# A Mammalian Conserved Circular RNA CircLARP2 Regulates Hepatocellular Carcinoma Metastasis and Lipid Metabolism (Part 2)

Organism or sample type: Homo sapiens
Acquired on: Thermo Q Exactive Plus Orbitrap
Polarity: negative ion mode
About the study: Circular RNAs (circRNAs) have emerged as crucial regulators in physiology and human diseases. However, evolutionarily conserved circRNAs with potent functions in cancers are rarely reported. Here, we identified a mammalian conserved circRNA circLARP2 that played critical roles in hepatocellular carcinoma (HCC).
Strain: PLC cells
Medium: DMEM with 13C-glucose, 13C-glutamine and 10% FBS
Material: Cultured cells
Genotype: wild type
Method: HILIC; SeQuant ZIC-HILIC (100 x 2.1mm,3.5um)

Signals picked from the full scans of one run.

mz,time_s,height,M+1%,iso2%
757.591,517,8.6e5,41,64
755.584,517,7.6e5,46,-
813.538,517,7.4e5,49,15
736.493,517,5.2e5,46,20
753.577,517,4.6e5,55,-
739.503,517,2.4e5,47,17
881.526,517,2.3e5,50,-
751.571,517,2.1e5,55,-
823.572,517,1.9e5,42,97
761.604,517,1.8e5,27,10
803.555,519,7.4e5,42,18
800.545,519,3.6e5,60,32
871.543,519,2.4e5,-,-
813.588,519,1.6e5,65,96
686.477,520,1.9e5,52,17
762.508,522,5.0e5,46,20
830.496,522,1.7e5,71,-
113.989,522,1.7e5,-,-
384.935,522,8.6e5,8,3
452.923,522,6.3e5,10,-
588.898,522,1.9e5,-,-
520.910,523,3.5e5,9,-
402.894,523,1.5e5,22,-
238.932,523,2.1e5,-,-
306.919,523,1.7e5,-,-
102.957,523,1.6e5,-,-
198.931,523,5.0e5,-,-
226.963,523,1.9e5,-,-
192.929,523,1.6e5,-,-
334.906,524,2.0e5,-,-
596.490,524,2.0e5,43,11
829.571,524,2.5e5,-,-
118.030,524,2.5e5,-,-
826.560,524,1.5e5,-,-
815.555,524,1.8e5,49,19
765.517,525,1.6e5,51,-
736.492,525,1.5e5,56,-
712.493,525,3.4e5,46,16
715.503,525,1.8e5,43,20
371.362,526,9.0e5,20,18
433.330,526,3.1e5,27,-
383.403,526,1.8e5,20,-
381.396,526,1.8e5,32,-
343.340,527,2.1e5,20,-
407.314,527,2.0e5,25,19
876.576,527,1.9e5,57,47
880.590,527,1.7e5,77,32
765.542,527,3.7e5,43,20
775.573,527,2.5e5,54,73
773.566,527,2.2e5,-,-
762.533,527,1.7e5,47,21
774.569,528,1.7e5,-,-
853.571,529,6.8e5,52,25
850.560,529,5.9e5,52,25
863.604,529,5.3e5,65,99
862.601,529,3.7e5,-,-
867.618,529,3.6e5,36,33
861.597,529,3.6e5,-,-
879.587,529,3.4e5,-,-
791.556,529,2.9e5,51,22
860.594,529,2.8e5,-,-
694.482,529,2.6e5,49,11
859.591,529,1.7e5,-,-
788.547,529,1.5e5,51,29
198.931,531,1.6e5,-,-
566.519,532,5.7e5,31,-
801.539,532,5.0e5,38,-
743.584,532,3.7e5,44,101
562.506,532,3.3e5,48,-
568.526,532,3.3e5,28,-
741.578,532,2.6e5,49,-
747.598,532,2.3e5,27,32
817.570,532,1.7e5,49,-
777.539,532,1.6e5,49,19
774.529,532,1.5e5,42,-
564.512,532,5.1e5,41,-
560.499,532,1.6e5,45,-
644.466,533,1.8e5,34,-
813.586,533,1.7e5,55,-
765.518,534,1.1e6,50,-
592.535,534,8.0e5,37,-
590.528,534,7.0e5,39,-
594.542,534,5.7e5,30,-
775.552,534,4.9e5,79,95
588.521,534,3.8e5,54,-
774.550,534,3.5e5,-,-
773.544,534,3.2e5,-,-
830.496,534,3.2e5,55,27
856.510,534,2.9e5,55,28
772.541,534,2.7e5,-,-
771.538,534,2.2e5,-,-
833.506,534,2.1e5,66,23
596.548,534,2.0e5,25,9
859.519,534,2.0e5,40,23
586.515,534,2.0e5,48,-
570.466,534,1.8e5,59,32
118.030,535,2.2e5,-,-
248.960,535,8.4e5,-,-
316.948,535,4.9e5,7,-
180.973,535,4.4e5,-,-
384.935,535,2.0e5,-,-
854.583,536,2.7e5,-,-
857.593,537,3.5e5,42,20
485.273,537,2.3e5,-,-
774.548,537,3.6e5,-,-
737.554,537,2.9e5,36,-
771.538,537,1.9e5,-,-
749.522,537,8.5e5,40,26
766.521,537,5.7e5,-,-
733.541,537,5.1e5,47,95
670.482,537,4.3e5,-,-
865.620,537,1.7e5,65,-
838.601,538,9.9e5,-,-
747.516,538,9.8e5,-,-
837.598,538,9.6e5,-,-
843.618,538,9.2e5,33,36
836.595,538,6.8e5,-,-
731.533,538,3.5e5,70,-
834.591,538,3.2e5,-,-
835.594,538,4.3e5,-,-
736.493,538,2.4e5,50,-
708.497,538,8.8e5,43,10
700.492,538,4.6e5,47,17
748.517,538,3.5e5,-,-
703.503,538,3.5e5,52,24
767.529,538,3.4e5,61,37
686.476,538,3.3e5,35,16
644.466,538,2.1e5,40,23
766.576,538,2.0e5,-,-
736.551,538,1.9e5,-,-
671.485,538,1.7e5,-,-
855.586,539,1.0e6,49,-
726.508,539,8.8e5,47,21
741.518,539,8.2e5,52,39
131.944,539,7.6e5,7,-
852.576,539,6.7e5,53,-
159.975,539,6.4e5,-,-
729.520,539,6.1e5,46,-
764.520,539,5.5e5,-,-
283.264,539,5.2e5,22,-
255.233,539,5.0e5,18,-
715.503,539,4.9e5,49,32
351.251,539,4.8e5,24,-
323.220,539,4.4e5,17,-
197.049,539,3.9e5,-,-
195.033,539,3.4e5,-,-
117.919,539,3.3e5,-,-
760.559,539,3.0e5,50,-
696.496,539,2.5e5,45,-
132.868,539,2.4e5,-,-
727.543,539,2.3e5,41,54
833.584,539,2.2e5,-,-
725.539,539,2.1e5,-,-
377.273,539,1.9e5,-,-
726.540,539,1.9e5,-,-
867.626,539,1.8e5,-,-
383.353,539,1.8e5,25,-
753.558,539,1.6e5,71,-
552.331,539,1.6e5,26,25
834.565,539,3.3e5,-,-
128.950,539,3.1e5,-,-
181.072,540,1.0e6,-,-
519.405,540,7.3e5,33,-
156.981,540,3.4e5,-,-
132.923,540,2.4e5,-,-
160.974,540,1.9e5,-,-
486.279,540,1.7e5,26,-
239.096,540,1.7e5,-,-
391.288,540,1.6e5,-,-
781.563,540,1.6e5,65,48
805.571,540,7.4e5,42,45
789.588,540,4.8e5,-,-
802.561,540,4.2e5,55,49
787.582,540,3.2e5,-,-
786.579,540,2.7e5,-,-
817.611,540,2.6e5,62,81
815.604,540,2.3e5,81,-
785.575,540,1.8e5,-,-
814.600,540,1.6e5,-,-
784.572,540,1.5e5,-,-
780.557,541,2.1e5,-,-
803.635,541,1.6e5,-,-
791.595,543,4.5e5,50,68
779.555,543,4.4e5,-,-
788.585,543,3.2e5,-,-
790.592,543,3.2e5,-,-
795.609,543,1.6e5,-,-
767.534,543,1.0e6,45,32
749.546,543,3.0e5,-,-
750.550,543,2.8e5,-,-
748.543,543,2.4e5,-,-
747.540,543,1.6e5,-,-
741.518,544,8.8e5,47,22
751.552,544,4.0e5,71,98
755.566,544,2.5e5,41,-
776.544,544,4.0e5,-,-
831.586,545,2.3e5,48,37
802.561,546,3.5e5,49,-
815.604,546,3.0e5,77,107
759.556,546,2.5e5,60,103
813.598,546,2.2e5,-,-
819.618,546,2.1e5,-,-
814.601,546,2.1e5,-,-
757.548,546,1.8e5,72,-
812.594,546,1.5e5,-,-
749.522,546,5.6e5,40,11
772.528,546,4.4e5,54,17
775.537,546,1.9e5,-,-
763.570,546,1.7e5,23,30
755.593,548,3.3e5,55,-
757.599,548,5.1e5,51,102
761.613,548,3.8e5,39,42
568.494,548,2.0e5,39,11
753.587,548,1.7e5,54,-
719.525,548,2.0e5,-,-
731.565,548,1.8e5,45,-
730.562,548,1.8e5,-,-
701.536,548,3.0e5,-,-
726.549,548,2.4e5,-,-
688.492,549,7.7e5,43,17
717.518,549,7.5e5,42,-
691.502,549,4.1e5,41,17
703.543,549,3.2e5,53,59
716.515,549,2.7e5,-,-
702.539,549,2.5e5,-,-
728.555,549,2.5e5,-,-
700.533,549,2.4e5,-,-
699.530,549,2.3e5,-,-
724.542,549,1.8e5,-,-
810.565,549,5.9e5,48,15
698.526,549,1.9e5,-,-
836.580,549,1.7e5,52,14
843.626,551,3.0e5,55,69
841.620,551,2.7e5,83,-
840.617,551,2.1e5,-,-
857.603,551,1.6e5,51,52
831.587,551,4.0e5,55,37
828.577,551,3.3e5,47,36
839.615,551,1.7e5,-,-
743.534,552,9.7e5,43,30
727.552,552,2.7e5,-,-
725.547,552,1.7e5,-,-
112.985,552,7.1e5,-,-
790.538,552,3.3e5,54,31
729.559,552,2.5e5,-,-
134.894,552,1.6e5,-,-
760.550,553,3.8e5,44,11
838.597,553,2.0e5,-,-
819.586,554,2.3e5,47,45
812.582,555,1.7e5,46,-
793.572,555,3.9e5,44,24
790.562,555,2.8e5,-,-
803.604,555,2.6e5,66,93
801.598,555,1.9e5,-,-
802.601,555,1.8e5,-,-
807.618,555,1.6e5,44,45
735.557,556,6.5e5,-,-
738.567,556,2.8e5,-,-
732.547,556,2.1e5,-,-
733.550,557,4.8e5,71,-
737.563,557,6.8e5,-,-
822.439,557,5.2e5,59,21
739.570,557,4.4e5,30,-
736.560,557,3.8e5,-,-
731.543,557,2.8e5,-,-
134.894,557,2.2e5,-,-
825.448,557,1.5e5,52,17
786.566,558,3.0e5,54,-
752.523,558,2.8e5,47,18
393.374,558,1.9e5,32,-
395.380,558,1.9e5,27,-
790.502,558,1.7e5,56,16
399.394,558,1.6e5,27,-
762.565,560,6.3e5,49,14
765.576,560,3.4e5,41,20
775.610,560,2.3e5,56,97
779.623,560,1.6e5,41,46
373.378,560,2.9e5,23,-
383.412,560,2.3e5,33,-
385.418,560,2.2e5,25,-
795.556,560,2.1e5,-,-
381.405,560,1.8e5,33,-
387.425,560,1.8e5,19,-
371.371,560,3.3e5,29,-
805.588,560,1.5e5,75,84
804.585,561,1.9e5,-,-
749.582,561,4.4e5,46,16
102.932,561,2.8e5,-,-
803.581,561,1.5e5,-,-
112.985,562,8.2e5,2,-
116.928,562,5.4e5,-,-
181.054,562,4.7e5,8,-
116.921,562,3.9e5,-,-
728.523,562,3.0e5,46,31
731.534,562,2.6e5,-,-
812.581,562,2.4e5,47,-
675.507,562,2.2e5,50,14
702.506,562,2.0e5,45,-
814.596,562,1.9e5,53,-
283.264,562,1.6e5,-,-
684.538,562,1.6e5,-,-
685.541,562,1.5e5,-,-
121.029,562,1.5e5,-,-
788.581,563,2.8e5,49,19
791.592,563,2.1e5,53,20
606.591,563,2.9e5,47,-
590.537,563,7.9e5,50,-
598.564,563,4.5e5,33,-
588.530,563,3.3e5,54,-
604.584,563,2.9e5,59,-
602.577,563,2.6e5,-,-
608.598,563,2.2e5,43,53
600.571,563,2.1e5,56,-
603.581,563,1.7e5,-,-
586.524,563,1.6e5,56,-
536.504,564,1.8e5,38,11
572.481,564,1.6e5,40,27
854.592,564,3.4e5,57,43
857.603,564,2.6e5,50,61
608.526,564,2.3e5,47,33
869.643,564,1.7e5,71,84
724.529,564,3.5e5,-,-
774.543,564,2.7e5,51,33
698.513,565,9.0e5,43,13
736.529,565,3.2e5,49,17
761.573,565,2.7e5,-,-
701.523,565,1.8e5,27,14
118.030,565,1.8e5,-,-
751.539,565,5.6e5,47,27
763.579,565,2.7e5,48,-
766.539,565,2.0e5,53,28
759.565,565,1.7e5,70,-
845.642,566,2.2e5,71,84
843.636,566,1.6e5,-,-
833.602,566,7.6e5,55,65
830.592,566,5.4e5,55,57
844.639,566,1.5e5,-,-
819.627,569,3.0e5,52,72
817.620,569,2.7e5,82,-
816.617,569,2.0e5,-,-
815.613,569,1.8e5,-,-
808.590,569,1.7e5,-,-
792.555,569,2.2e5,56,37
724.529,569,2.7e5,49,20
736.529,569,2.4e5,47,15
804.576,571,3.7e5,48,25
807.586,571,3.5e5,-,-
783.597,571,2.3e5,50,51
778.583,571,2.6e5,-,-
779.586,571,2.4e5,-,-
776.576,571,2.1e5,76,-
769.549,572,7.9e5,49,45
781.591,572,2.9e5,-,-
780.587,572,2.8e5,-,-
782.594,572,2.4e5,-,-
774.541,572,2.9e5,47,-
844.639,572,1.7e5,-,-
833.602,573,4.2e5,50,56
830.592,573,3.5e5,59,56
845.642,573,2.3e5,66,87
843.636,573,2.0e5,-,-
842.632,573,1.6e5,-,-
118.030,574,1.6e5,-,-
753.553,575,1.5e5,-,-
750.541,575,4.3e5,46,20
757.590,575,4.0e5,68,91
756.588,575,3.1e5,-,-
755.586,575,2.9e5,-,-
754.582,575,2.5e5,-,-
761.605,575,2.1e5,39,-
838.595,575,1.9e5,-,-
752.576,575,1.5e5,-,-
134.894,576,6.6e5,-,-
136.891,576,2.3e5,-,-
842.465,576,2.0e5,66,-
845.475,576,1.5e5,54,56
816.449,576,2.3e5,56,26
724.552,576,2.0e5,-,-
731.574,577,5.8e5,57,70
725.555,577,2.2e5,-,-
727.561,577,3.9e5,-,-
719.534,577,9.4e5,51,33
729.568,577,5.5e5,-,-
730.571,577,5.1e5,-,-
728.565,577,4.5e5,-,-
726.558,577,3.6e5,-,-
735.588,577,2.2e5,43,44
581.526,578,1.8e5,39,-
821.601,578,1.7e5,48,-
818.591,578,1.6e5,48,22
775.598,578,5.7e5,49,32
724.527,579,3.5e5,46,18
518.385,579,3.5e5,40,8
792.555,580,6.1e5,49,24
814.597,580,5.0e5,54,-
118.030,581,1.7e5,-,-
584.526,581,2.4e5,40,9
856.569,581,2.1e5,61,24
776.560,581,1.8e5,51,-
821.602,583,3.7e5,50,54
